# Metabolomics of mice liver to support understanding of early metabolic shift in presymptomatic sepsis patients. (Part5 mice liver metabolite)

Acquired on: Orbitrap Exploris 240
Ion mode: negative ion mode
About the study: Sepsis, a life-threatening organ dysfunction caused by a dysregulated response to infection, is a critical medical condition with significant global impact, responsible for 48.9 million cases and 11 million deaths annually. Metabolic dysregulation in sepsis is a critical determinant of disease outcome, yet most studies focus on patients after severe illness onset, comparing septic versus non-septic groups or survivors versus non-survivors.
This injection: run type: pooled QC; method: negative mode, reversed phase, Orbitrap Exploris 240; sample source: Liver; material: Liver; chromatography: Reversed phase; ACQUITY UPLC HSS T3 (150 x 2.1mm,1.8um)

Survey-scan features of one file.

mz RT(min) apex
661.384 9.56 9.4e4
327.831 9.56 4.1e4
101.981 9.59 4.4e4
102.934 9.61 9.4e4
278.890 9.61 4.7e4
519.778 9.61 3.8e4
705.411 9.62 5.1e4
673.742 9.62 3.8e4
219.951 9.63 9.9e4
349.903 9.63 4.3e4
250.884 9.63 4.3e4
146.966 9.65 8.8e4
104.929 9.65 3.9e4
294.880 9.66 5.1e4
426.829 9.66 3.9e4
325.907 9.66 3.8e4
223.901 9.69 1.2e5
285.853 9.69 4.2e4
186.853 9.69 3.9e4
524.775 9.69 3.8e4
216.883 9.71 7.1e4
102.933 9.71 6.1e4
452.923 9.73 5.2e4
474.781 9.74 3.8e4
407.879 9.74 3.7e4
288.936 9.74 3.7e4
390.872 9.76 4.1e4
284.878 9.77 5.6e4
235.827 9.77 3.9e4
624.755 9.78 4.1e4
582.881 9.79 4.3e4
669.750 9.79 4.3e4
451.808 9.79 4.1e4
221.842 9.79 4.0e4
270.971 9.81 4.8e4
297.925 9.81 3.8e4
308.864 9.82 3.9e4
89.941 9.82 3.8e4
557.871 9.84 4.6e4
353.213 9.84 4.0e4
223.901 9.85 1.1e5
171.947 9.85 4.7e4
302.874 9.85 3.7e4
462.878 9.87 7.9e4
393.894 9.89 4.7e4
289.895 9.89 4.1e4
147.939 9.90 3.8e4
284.878 9.93 4.1e4
474.192 9.93 4.1e4
121.905 9.94 8.0e4
612.331 9.97 2.2e5
257.920 9.97 4.3e4
596.010 9.98 1.8e5
308.864 9.98 4.5e4
669.749 9.98 3.9e4
187.097 9.98 3.7e4
619.017 9.99 5.7e4
489.825 9.99 4.4e4
141.936 9.99 4.0e4
102.934 10.00 9.3e4
219.951 10.01 1.2e5
515.823 10.01 4.6e4
297.925 10.01 4.2e4
407.188 10.03 1.2e5
475.175 10.03 5.6e4
424.178 10.03 4.4e4
224.908 10.03 3.7e4
485.131 10.04 5.7e4
632.319 10.04 5.6e4
189.858 10.04 5.6e4
341.076 10.05 8.1e4
390.099 10.05 7.8e4
370.041 10.05 4.4e4
309.857 10.05 4.0e4
500.279 10.06 6.2e4
619.767 10.07 4.7e4
398.887 10.07 3.7e4
175.962 10.08 5.5e4
518.831 10.08 3.9e4
202.929 10.08 3.9e4
604.792 10.09 5.0e4
112.988 10.11 4.5e4
486.786 10.12 4.9e4
155.897 10.12 4.5e4
188.888 10.12 4.2e4
654.806 10.12 4.1e4
271.874 10.12 4.0e4
223.901 10.15 1.1e5
102.934 10.15 8.9e4
131.944 10.15 4.1e4
86.947 10.15 3.9e4
159.887 10.15 3.8e4
556.720 10.15 3.7e4
464.803 10.16 4.6e4
209.919 10.17 4.1e4
312.836 10.18 5.6e4
171.947 10.18 4.9e4
174.951 10.18 4.7e4
285.853 10.18 4.6e4
201.867 10.18 4.6e4
216.870 10.18 4.1e4
561.865 10.18 3.8e4
397.138 10.18 3.8e4
325.907 10.18 3.7e4
130.984 10.19 3.8e4
224.909 10.20 5.1e4
182.902 10.20 3.8e4
186.934 10.23 4.0e4
256.868 10.26 4.3e4
550.800 10.26 4.0e4
223.901 10.27 1.2e5
295.882 10.27 4.8e4
172.894 10.29 4.2e4
219.951 10.30 9.9e4
147.942 10.31 3.7e4
266.896 10.32 4.7e4
184.890 10.32 3.7e4
678.797 10.33 3.9e4
290.890 10.35 3.8e4
223.901 10.37 9.8e4
407.879 10.37 4.0e4
544.819 10.37 3.9e4
199.887 10.37 3.9e4
251.938 10.38 4.6e4
175.961 10.38 4.6e4
519.778 10.38 4.5e4
305.861 10.39 4.8e4
462.878 10.40 1.0e5
556.817 10.42 4.9e4
101.981 10.42 4.1e4
306.860 10.42 3.9e4
624.755 10.42 3.8e4
594.838 10.42 3.7e4
411.881 10.43 5.8e4
425.258 10.45 2.5e5
102.934 10.45 8.8e4
223.901 10.46 1.1e5
754.740 10.46 5.5e4
327.831 10.46 4.8e4
557.871 10.47 3.9e4
398.887 10.47 3.7e4
690.750 10.49 4.4e4
320.834 10.50 3.7e4
174.926 10.51 5.3e4
219.951 10.52 1.2e5
149.004 10.52 3.8e4
166.994 10.52 3.7e4
426.829 10.54 4.2e4
318.798 10.54 4.1e4
146.884 10.54 3.8e4
223.901 10.56 1.1e5
610.810 10.56 5.4e4
294.880 10.56 4.0e4
162.933 10.56 4.0e4
469.284 10.58 1.7e5
121.923 10.59 4.8e4
165.894 10.61 4.3e4
235.827 10.61 4.0e4
223.901 10.62 1.2e5
458.862 10.62 5.1e4
406.862 10.62 4.2e4
556.720 10.62 3.7e4
274.960 10.63 3.7e4
426.103 10.65 4.8e4
418.846 10.65 3.8e4
175.942 10.65 3.7e4
669.749 10.66 3.9e4
305.870 10.67 4.5e4
579.813 10.68 4.0e4
276.896 10.69 3.7e4
513.311 10.72 1.1e5
204.018 10.72 5.4e4
288.937 10.73 4.0e4
384.874 10.73 3.9e4
793.691 10.74 4.7e4
464.803 10.74 3.8e4
271.874 10.75 4.1e4
175.962 10.76 6.2e4
176.949 10.79 4.2e4
321.211 10.80 8.0e4
308.864 10.80 4.7e4
156.895 10.80 4.2e4
474.781 10.81 4.8e4
355.849 10.81 4.0e4
557.337 10.82 7.7e4
541.824 10.84 4.1e4
274.960 10.84 4.0e4
219.951 10.86 1.0e5
390.873 10.86 4.5e4
136.984 10.86 4.3e4
285.853 10.86 4.0e4
175.962 10.87 6.1e4
372.901 10.87 3.8e4
102.934 10.89 8.4e4
159.887 10.92 4.0e4
462.878 10.93 6.7e4
601.363 10.93 5.2e4
276.896 10.93 4.1e4
235.827 10.95 4.2e4
124.891 10.95 3.9e4
142.929 10.95 3.7e4
223.951 10.96 4.2e4
654.721 10.96 4.1e4
201.867 10.98 3.7e4
624.755 10.99 4.5e4
624.707 11.01 4.1e4
104.929 11.02 6.0e4
288.937 11.03 4.3e4
350.858 11.03 3.8e4
191.932 11.04 5.9e4
233.890 11.04 4.6e4
250.884 11.04 4.1e4
417.849 11.05 3.8e4
566.347 11.08 4.4e4
223.902 11.09 1.3e5
155.897 11.09 4.1e4
304.915 11.09 4.1e4
667.704 11.09 4.1e4
200.859 11.10 9.5e4
259.872 11.10 3.8e4
142.929 11.10 3.7e4
212.911 11.11 9.2e4
165.894 11.11 3.8e4
518.831 11.13 4.3e4
519.778 11.13 4.0e4
257.920 11.14 4.2e4
149.004 11.15 4.4e4
187.098 11.15 3.9e4
219.951 11.16 1.1e5
184.890 11.16 4.5e4
102.934 11.18 8.1e4
325.833 11.18 5.5e4
325.906 11.18 3.8e4
573.789 11.19 4.6e4
451.808 11.19 4.0e4
308.864 11.19 3.9e4
223.901 11.21 1.0e5
304.915 11.21 5.1e4
474.781 11.21 4.0e4
219.951 11.22 9.0e4
170.833 11.22 4.1e4
398.887 11.22 3.8e4
172.894 11.23 3.7e4
216.870 11.24 4.6e4
306.925 11.24 3.8e4
223.951 11.25 4.9e4
142.929 11.26 3.7e4
238.858 11.27 3.8e4
101.981 11.29 3.9e4
342.854 11.30 3.8e4
327.831 11.31 4.4e4
224.909 11.31 4.1e4
579.812 11.32 3.7e4
390.873 11.33 4.6e4
223.901 11.35 1.2e5
244.884 11.35 3.9e4
157.863 11.35 3.8e4
182.902 11.36 4.1e4
372.901 11.37 5.3e4
219.951 11.38 9.2e4
102.934 11.38 8.2e4
231.871 11.39 4.4e4
147.939 11.39 3.7e4
218.952 11.41 4.1e4
414.851 11.41 3.8e4
175.962 11.42 5.6e4
305.870 11.42 4.6e4
223.901 11.44 1.2e5
102.934 11.44 9.6e4
201.867 11.44 4.8e4
165.894 11.44 4.8e4
174.952 11.44 4.4e4
259.872 11.44 4.1e4
463.890 11.44 3.8e4
793.690 11.45 4.1e4
235.827 11.45 3.7e4
219.951 11.47 1.0e5
175.961 11.47 5.1e4
186.853 11.47 3.7e4
339.807 11.48 4.6e4
136.906 11.48 4.0e4
611.717 11.48 3.7e4
754.740 11.49 4.9e4
271.874 11.49 4.6e4
112.988 11.49 4.5e4
365.885 11.49 3.9e4
146.884 11.50 4.4e4
353.849 11.51 7.7e4
624.707 11.53 3.7e4
292.883 11.54 4.6e4
186.934 11.54 4.6e4
468.816 11.55 3.7e4
271.228 11.56 4.5e4
187.889 11.57 5.7e4
191.932 11.57 5.0e4
223.901 11.58 1.1e5
209.919 11.58 3.9e4
231.871 11.59 4.0e4
123.902 11.64 2.6e5
102.934 11.64 9.6e4
175.961 11.65 4.5e4
417.849 11.65 3.9e4
610.810 11.66 4.5e4
324.835 11.67 4.9e4
327.831 11.67 4.9e4
251.938 11.68 4.6e4
339.233 11.68 4.2e4
330.899 11.68 3.7e4
102.933 11.69 7.3e4
406.862 11.69 5.2e4
407.879 11.69 3.9e4
357.922 11.69 3.7e4
496.790 11.71 4.7e4
131.944 11.71 4.2e4
102.934 11.72 7.0e4
266.896 11.73 4.6e4
579.813 11.73 3.8e4
297.925 11.74 4.1e4
522.777 11.74 3.7e4
680.058 11.76 7.6e4
670.029 11.76 5.4e4
672.780 11.76 4.0e4
312.837 11.77 4.9e4
201.867 11.77 4.2e4
102.934 11.78 7.7e4
393.894 11.78 4.4e4
347.841 11.78 4.0e4
223.901 11.80 1.2e5
325.907 11.82 3.9e4
657.749 11.83 5.8e4
756.740 11.83 4.5e4
617.768 11.84 3.9e4
178.904 11.88 4.3e4
597.790 11.89 3.9e4
573.789 11.91 4.6e4
489.826 11.92 5.0e4
738.767 11.92 4.9e4
218.952 11.92 3.8e4
116.929 11.93 1.7e5
312.836 11.93 6.7e4
158.939 11.93 4.9e4
201.867 11.93 4.2e4
235.827 11.93 3.8e4
219.951 11.94 1.2e5
98.939 11.94 1.2e5
259.872 11.94 4.3e4
102.934 11.95 9.4e4
471.837 11.98 5.8e4
358.841 11.99 4.5e4
426.828 12.00 4.0e4
557.871 12.01 5.0e4
257.920 12.01 4.1e4
157.863 12.01 3.9e4
411.881 12.02 5.4e4
233.890 12.02 3.9e4
288.937 12.03 4.9e4
238.858 12.03 3.8e4
678.795 12.03 3.8e4
594.838 12.04 4.1e4
212.921 12.05 6.1e4
624.755 12.05 3.8e4
748.724 12.06 4.1e4
228.897 12.07 3.7e4
115.921 12.11 1.9e5
200.859 12.11 1.2e5
223.901 12.11 1.1e5
120.908 12.11 4.2e4
114.949 12.11 4.1e4
260.902 12.11 3.8e4
527.808 12.11 3.8e4
199.887 12.12 3.9e4
124.891 12.13 4.8e4
224.909 12.13 4.5e4
466.795 12.13 3.8e4
556.720 12.14 3.7e4
219.951 12.15 1.1e5
357.922 12.17 4.2e4
191.932 12.17 3.9e4
320.834 12.18 3.7e4
266.896 12.21 3.7e4
156.895 12.22 4.3e4
186.934 12.22 3.8e4
390.873 12.24 4.3e4
216.870 12.24 4.0e4
553.876 12.25 3.7e4
304.915 12.26 4.1e4
141.936 12.26 3.8e4
312.836 12.27 6.4e4
518.831 12.27 4.6e4
199.851 12.27 3.8e4
284.878 12.27 3.8e4
223.901 12.28 1.4e5
747.692 12.28 5.6e4
414.851 12.28 3.7e4
219.951 12.29 1.2e5
102.934 12.29 8.8e4
458.862 12.29 5.4e4
162.934 12.31 4.3e4
157.863 12.31 3.8e4
367.877 12.31 3.7e4
